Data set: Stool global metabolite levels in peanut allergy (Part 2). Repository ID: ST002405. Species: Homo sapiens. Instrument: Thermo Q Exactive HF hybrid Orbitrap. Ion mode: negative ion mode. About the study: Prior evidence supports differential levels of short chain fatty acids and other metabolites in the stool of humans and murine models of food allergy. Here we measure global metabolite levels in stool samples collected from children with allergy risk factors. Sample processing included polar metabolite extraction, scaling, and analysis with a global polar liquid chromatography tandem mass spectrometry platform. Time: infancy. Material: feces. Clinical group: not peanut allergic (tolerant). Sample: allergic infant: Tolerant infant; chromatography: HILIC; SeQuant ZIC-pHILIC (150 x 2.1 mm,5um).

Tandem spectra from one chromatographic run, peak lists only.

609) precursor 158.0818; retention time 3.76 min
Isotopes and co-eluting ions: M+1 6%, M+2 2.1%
ions <- data.frame(productMz = c(74.024, 88.040, 114.092, 158.082),
  intensity = c(999, 76, 94, 354))

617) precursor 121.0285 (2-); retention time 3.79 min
ions <- data.frame(productMz = c(91.017, 92.026, 93.034, 95.012, 108.021, 121.029),
  intensity = c(9, 18, 18, 10, 21, 999))

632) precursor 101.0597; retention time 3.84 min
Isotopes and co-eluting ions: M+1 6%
ions <- data.frame(productMz = c(77.941, 101.060),
  intensity = c(6, 999))

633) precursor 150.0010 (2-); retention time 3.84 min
ions <- data.frame(productMz = c(107.036, 122.006, 150.001),
  intensity = c(6, 10, 999))

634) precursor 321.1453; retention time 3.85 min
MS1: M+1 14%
ions <- data.frame(productMz = c(122.060, 124.039, 124.076, 134.060, 136.076, 137.060, 138.055, 138.092, 184.061, 259.146, 260.129, 277.157, 303.137, 321.147),
  intensity = c(36, 35, 62, 49, 999, 150, 160, 84, 89, 630, 33, 61, 50, 99))

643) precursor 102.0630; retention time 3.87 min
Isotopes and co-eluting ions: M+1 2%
ions <- data.frame(productMz = c(73.028, 77.942, 79.962, 79.967, 80.000, 80.005, 102.063),
  intensity = c(9, 16, 13, 14, 11, 19, 999))

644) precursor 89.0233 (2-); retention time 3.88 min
ions <- data.frame(productMz = c(54.123, 70.828, 70.832, 70.878, 71.013, 73.870, 73.875, 77.063, 77.117, 77.122, 77.128, 77.133, 77.148, 77.936, 84.288, 84.294, 89.023, 92.508, 92.515, 100.933, 107.333, 107.875),
  intensity = c(13, 13, 14, 17, 13, 19, 15, 15, 16, 27, 21, 15, 15, 14, 16, 17, 999, 14, 14, 16, 15, 13))

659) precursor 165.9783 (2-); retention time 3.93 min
ions <- data.frame(productMz = c(57.975, 63.944, 72.992, 79.956, 102.034, 120.053, 134.006, 148.048, 165.979),
  intensity = c(101, 7, 11, 23, 22, 14, 201, 98, 999))

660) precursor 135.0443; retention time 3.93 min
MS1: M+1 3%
ions <- data.frame(productMz = c(77.933, 80.083, 91.054, 135.044),
  intensity = c(175, 200, 999, 866))

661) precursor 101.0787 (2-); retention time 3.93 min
ions <- data.frame(productMz = c(76.854, 77.937, 83.941),
  intensity = c(710, 999, 761))

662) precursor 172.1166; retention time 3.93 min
ions <- data.frame(productMz = c(58.029, 59.032, 102.055, 116.071, 128.108, 130.087, 172.117),
  intensity = c(236, 78, 97, 98, 42, 999, 138))

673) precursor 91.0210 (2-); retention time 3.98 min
ions <- data.frame(productMz = c(59.966, 74.990, 75.961, 91.021, 93.000),
  intensity = c(107, 999, 45, 179, 652))

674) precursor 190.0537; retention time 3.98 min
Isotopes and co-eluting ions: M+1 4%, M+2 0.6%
ions <- data.frame(productMz = c(84.045, 98.060, 112.039, 142.050, 148.043, 190.054),
  intensity = c(121, 140, 44, 805, 999, 814))

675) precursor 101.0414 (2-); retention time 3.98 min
ions <- data.frame(productMz = c(101.060),
  intensity = c(999))

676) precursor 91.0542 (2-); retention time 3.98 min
ions <- data.frame(productMz = c(59.966, 74.990, 75.961, 93.000),
  intensity = c(107, 999, 42, 661))

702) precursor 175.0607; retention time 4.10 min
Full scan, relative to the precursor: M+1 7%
ions <- data.frame(productMz = c(87.008, 175.061),
  intensity = c(999, 156))

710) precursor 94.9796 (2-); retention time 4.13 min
ions <- data.frame(productMz = c(76.969, 94.980),
  intensity = c(999, 411))

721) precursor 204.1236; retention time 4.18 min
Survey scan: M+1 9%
ions <- data.frame(productMz = c(55.018, 71.049, 72.044, 74.060, 99.044, 102.055, 126.091, 129.055, 148.042, 156.066, 156.103, 174.113, 204.124),
  intensity = c(12, 146, 59, 43, 31, 176, 16, 25, 7, 15, 16, 7, 999))

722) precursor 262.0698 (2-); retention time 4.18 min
ions <- data.frame(productMz = c(79.956, 96.959, 262.070),
  intensity = c(33, 291, 999))

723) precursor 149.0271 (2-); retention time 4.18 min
ions <- data.frame(productMz = c(54.128, 54.311, 58.938, 70.697, 75.735, 77.945, 83.559, 83.729, 86.367, 87.355, 87.489, 101.023, 101.030, 107.880, 121.789, 133.253, 149.027),
  intensity = c(31, 33, 33, 41, 29, 46, 38, 33, 45, 33, 45, 216, 30, 37, 42, 43, 999))

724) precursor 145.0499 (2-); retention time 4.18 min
ions <- data.frame(productMz = c(54.127, 64.414, 71.012, 73.028, 77.103, 77.107, 80.566, 80.774, 81.033, 83.013, 83.049, 86.365, 99.044, 102.208, 107.879, 109.028, 121.785, 133.002, 133.315, 138.562, 145.049, 155.133),
  intensity = c(85, 87, 78, 999, 125, 90, 93, 105, 124, 148, 103, 103, 120, 72, 101, 75, 74, 103, 82, 76, 354, 160))

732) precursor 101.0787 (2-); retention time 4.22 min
ions <- data.frame(productMz = c(71.488, 77.665, 84.667, 86.362, 96.228),
  intensity = c(986, 999, 845, 965, 885))

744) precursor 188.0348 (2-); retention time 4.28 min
ions <- data.frame(productMz = c(74.024, 144.045, 188.035),
  intensity = c(71, 999, 94))

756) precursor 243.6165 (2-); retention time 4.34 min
ions <- data.frame(productMz = c(59.013, 79.956, 96.959, 243.617, 390.276, 428.220),
  intensity = c(15, 12, 169, 999, 8, 23))

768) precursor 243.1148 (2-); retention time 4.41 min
ions <- data.frame(productMz = c(59.013, 79.956, 96.959, 243.115, 345.139, 389.272, 427.217),
  intensity = c(16, 12, 208, 999, 8, 9, 24))

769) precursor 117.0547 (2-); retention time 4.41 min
ions <- data.frame(productMz = c(71.049, 117.055),
  intensity = c(821, 999))

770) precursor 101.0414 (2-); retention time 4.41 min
ions <- data.frame(productMz = c(77.373),
  intensity = c(999))

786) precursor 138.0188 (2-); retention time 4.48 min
ions <- data.frame(productMz = c(94.029, 123.032, 138.019),
  intensity = c(999, 46, 438))

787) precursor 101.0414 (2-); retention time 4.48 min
ions <- data.frame(productMz = c(96.235),
  intensity = c(999))

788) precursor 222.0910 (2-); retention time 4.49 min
ions <- data.frame(productMz = c(72.992, 75.008, 79.956, 96.959, 199.089, 222.092, 369.174, 399.185),
  intensity = c(32, 9, 16, 236, 21, 999, 77, 16))

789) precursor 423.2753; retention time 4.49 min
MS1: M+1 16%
ions <- data.frame(productMz = c(69.033, 405.260, 423.276),
  intensity = c(15, 5, 999))

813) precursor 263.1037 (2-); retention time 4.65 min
ions <- data.frame(productMz = c(96.959, 98.955, 127.050, 145.061, 263.103),
  intensity = c(78, 31, 90, 999, 208))

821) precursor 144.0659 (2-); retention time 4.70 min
ions <- data.frame(productMz = c(74.024, 77.459, 84.658, 84.664, 100.075, 133.397, 144.065, 155.597),
  intensity = c(999, 34, 32, 30, 41, 34, 305, 36))

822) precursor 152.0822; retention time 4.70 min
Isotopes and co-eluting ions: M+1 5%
ions <- data.frame(productMz = c(80.037, 81.045, 110.071, 152.082),
  intensity = c(34, 72, 999, 150))

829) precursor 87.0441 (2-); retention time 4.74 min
ions <- data.frame(productMz = c(55.801, 63.002, 76.825, 77.942, 83.991, 84.027, 84.058, 87.044, 96.226, 101.514),
  intensity = c(11, 11, 12, 13, 11, 16, 15, 999, 14, 12))

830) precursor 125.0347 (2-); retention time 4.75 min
ions <- data.frame(productMz = c(54.128, 56.889, 58.937, 60.085, 64.416, 70.700, 74.479, 76.702, 80.251, 83.824, 83.902, 83.944, 100.555, 107.881, 125.035),
  intensity = c(34, 29, 34, 30, 34, 33, 29, 56, 31, 35, 42, 49, 38, 53, 999))

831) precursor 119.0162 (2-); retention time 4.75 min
ions <- data.frame(productMz = c(54.616, 58.934, 59.582, 70.694, 71.049, 73.053, 73.366, 77.938, 83.112, 83.573, 86.360, 87.615, 96.219, 107.875, 121.777, 133.402, 136.132),
  intensity = c(511, 948, 503, 837, 616, 999, 590, 715, 602, 623, 806, 712, 856, 802, 733, 894, 623))

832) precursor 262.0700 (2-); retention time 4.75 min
ions <- data.frame(productMz = c(79.956, 80.964, 96.959, 262.070),
  intensity = c(49, 10, 285, 999))

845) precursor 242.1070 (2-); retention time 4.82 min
ions <- data.frame(productMz = c(79.956, 96.959, 242.107),
  intensity = c(14, 249, 999))

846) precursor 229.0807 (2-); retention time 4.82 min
ions <- data.frame(productMz = c(72.992, 75.008, 79.956, 96.959, 173.092, 206.078, 229.081, 383.155, 413.164),
  intensity = c(29, 22, 18, 209, 7, 8, 999, 80, 7))

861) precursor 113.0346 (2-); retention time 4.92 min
ions <- data.frame(productMz = c(68.995, 77.935, 84.703, 88.688, 113.035),
  intensity = c(999, 31, 33, 30, 708))

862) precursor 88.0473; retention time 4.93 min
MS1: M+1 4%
ions <- data.frame(productMz = c(83.917, 83.977, 88.048),
  intensity = c(6, 7, 999))

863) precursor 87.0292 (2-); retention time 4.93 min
ions <- data.frame(productMz = c(87.044),
  intensity = c(999))

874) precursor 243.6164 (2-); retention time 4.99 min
ions <- data.frame(productMz = c(79.956, 95.951, 96.959, 97.958, 243.617, 346.141, 390.274),
  intensity = c(9, 7, 153, 6, 999, 6, 8))

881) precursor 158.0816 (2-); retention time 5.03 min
ions <- data.frame(productMz = c(114.092, 116.071, 158.082),
  intensity = c(69, 999, 425))

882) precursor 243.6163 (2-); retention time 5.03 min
ions <- data.frame(productMz = c(79.957, 96.959, 97.958, 243.617, 346.143),
  intensity = c(12, 153, 6, 999, 8))

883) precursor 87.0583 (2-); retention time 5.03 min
ions <- data.frame(productMz = c(70.689, 83.886),
  intensity = c(911, 999))

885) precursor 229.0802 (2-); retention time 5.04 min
ions <- data.frame(productMz = c(72.992, 75.008, 79.956, 96.959, 173.093, 229.081, 383.155, 413.167),
  intensity = c(35, 20, 13, 237, 13, 999, 100, 8))

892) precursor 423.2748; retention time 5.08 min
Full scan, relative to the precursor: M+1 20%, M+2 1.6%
ions <- data.frame(productMz = c(69.033, 423.276),
  intensity = c(12, 999))

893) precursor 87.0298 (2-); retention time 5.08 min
ions <- data.frame(productMz = c(87.044),
  intensity = c(999))

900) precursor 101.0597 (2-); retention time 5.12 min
ions <- data.frame(productMz = c(56.995, 58.933, 60.992, 70.695, 76.669, 77.740, 83.884, 85.197, 86.360, 89.344, 101.060),
  intensity = c(56, 6, 28, 7, 6, 8, 5, 5, 6, 5, 999))

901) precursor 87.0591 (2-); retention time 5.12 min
ions <- data.frame(productMz = c(87.044),
  intensity = c(999))

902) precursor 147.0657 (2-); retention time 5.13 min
ions <- data.frame(productMz = c(57.033, 71.013, 71.049, 73.718, 76.958, 76.962, 77.936, 80.417, 83.049, 84.057, 84.072, 84.114, 88.072, 92.268, 92.316, 107.059, 107.873, 121.777, 129.055, 133.527, 138.553, 147.066),
  intensity = c(96, 20, 175, 11, 15, 13, 12, 20, 119, 17, 12, 14, 17, 14, 16, 14, 15, 12, 17, 12, 14, 999))

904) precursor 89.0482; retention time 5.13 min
ions <- data.frame(productMz = c(58.927, 70.961, 71.012, 71.068, 73.069, 74.009, 74.090, 80.874, 80.900, 89.048),
  intensity = c(18, 16, 24, 22, 15, 15, 21, 18, 17, 999))

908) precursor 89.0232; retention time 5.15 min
ions <- data.frame(productMz = c(52.959, 53.732, 70.434, 70.692, 73.685, 76.609, 83.750, 89.023),
  intensity = c(14, 13, 13, 14, 14, 16, 13, 999))

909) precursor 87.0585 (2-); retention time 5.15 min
ions <- data.frame(productMz = c(84.069),
  intensity = c(999))

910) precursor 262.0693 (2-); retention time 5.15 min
ions <- data.frame(productMz = c(79.956, 80.964, 96.959, 262.070, 300.375, 427.179),
  intensity = c(89, 35, 253, 999, 15, 17))

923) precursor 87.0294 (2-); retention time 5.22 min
ions <- data.frame(productMz = c(87.044),
  intensity = c(999))

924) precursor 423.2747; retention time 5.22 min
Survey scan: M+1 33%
ions <- data.frame(productMz = c(69.033, 83.049, 423.276),
  intensity = c(13, 9, 999))

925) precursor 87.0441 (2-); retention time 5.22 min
ions <- data.frame(productMz = c(87.044),
  intensity = c(999))

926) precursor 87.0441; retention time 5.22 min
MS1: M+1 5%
ions <- data.frame(productMz = c(87.044),
  intensity = c(999))

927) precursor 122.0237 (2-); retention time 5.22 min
ions <- data.frame(productMz = c(50.846, 70.692, 77.529, 77.612, 77.753, 78.034, 86.360, 96.223, 107.878, 122.024, 133.291),
  intensity = c(25, 34, 32, 36, 31, 141, 35, 35, 49, 999, 27))

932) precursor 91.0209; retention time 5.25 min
ions <- data.frame(productMz = c(59.966, 74.990, 75.961, 91.021),
  intensity = c(112, 999, 45, 145))
